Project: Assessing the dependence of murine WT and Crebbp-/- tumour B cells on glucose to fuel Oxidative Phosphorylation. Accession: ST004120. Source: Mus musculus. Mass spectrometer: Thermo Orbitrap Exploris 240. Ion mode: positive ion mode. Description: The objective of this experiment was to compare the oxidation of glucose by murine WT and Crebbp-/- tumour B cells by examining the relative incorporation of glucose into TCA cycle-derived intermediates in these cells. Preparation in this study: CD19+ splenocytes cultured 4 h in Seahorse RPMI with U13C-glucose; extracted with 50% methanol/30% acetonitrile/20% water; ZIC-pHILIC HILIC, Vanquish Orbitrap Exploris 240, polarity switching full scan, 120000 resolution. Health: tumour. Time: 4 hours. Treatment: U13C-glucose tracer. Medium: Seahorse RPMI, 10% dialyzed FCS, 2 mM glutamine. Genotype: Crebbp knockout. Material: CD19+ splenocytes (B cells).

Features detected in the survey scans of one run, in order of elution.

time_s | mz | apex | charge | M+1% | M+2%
490 | 211.169 | 5.5e4 | - | - | -
490 | 72.081 | 5.3e4 | - | - | -
491 | 109.060 | 1.8e5 | - | - | -
491 | 530.271 | 1.8e5 | - | - | -
491 | 493.092 | 1.3e5 | - | - | -
491 | 131.034 | 1.2e5 | - | - | -
491 | 98.071 | 9.7e4 | - | - | -
491 | 425.188 | 9.3e4 | - | - | -
491 | 686.099 | 7.7e4 | - | - | -
491 | 85.076 | 7.4e4 | - | - | -
491 | 146.081 | 6.7e4 | - | - | -
491 | 691.116 | 5.8e4 | - | - | -
491 | 241.180 | 5.4e4 | - | - | -
491 | 309.181 | 5.3e4 | - | - | -
492 | 76.039 | 8.7e5 | - | - | -
492 | 107.053 | 3.6e5 | - | - | -
492 | 213.092 | 3.4e5 | - | - | -
492 | 170.042 | 2.6e5 | - | - | -
492 | 168.069 | 2.1e5 | - | - | -
492 | 108.057 | 2.1e5 | - | - | -
492 | 78.046 | 1.7e5 | - | - | -
492 | 403.112 | 1.4e5 | - | - | -
492 | 380.174 | 1.2e5 | - | - | -
492 | 215.103 | 1.2e5 | - | - | -
492 | 361.059 | 1.0e5 | - | - | -
492 | 290.123 | 1.0e5 | - | - | -
492 | 336.148 | 9.9e4 | - | - | -
492 | 88.039 | 9.7e4 | - | - | -
492 | 300.645 | 9.3e4 | - | - | -
492 | 216.095 | 8.0e4 | - | - | -
492 | 425.363 | 7.4e4 | - | - | -
492 | 339.065 | 7.2e4 | - | - | -
492 | 227.200 | 6.5e4 | - | - | -
492 | 85.028 | 6.5e4 | - | - | -
492 | 423.174 | 6.2e4 | - | - | -
492 | 421.200 | 6.0e4 | - | - | -
493 | 131.053 | 6.5e5 | - | - | -
493 | 480.114 | 2.3e5 | 1 | 39 | 20
493 | 339.078 | 1.7e5 | - | - | -
493 | 394.189 | 1.1e5 | - | - | -
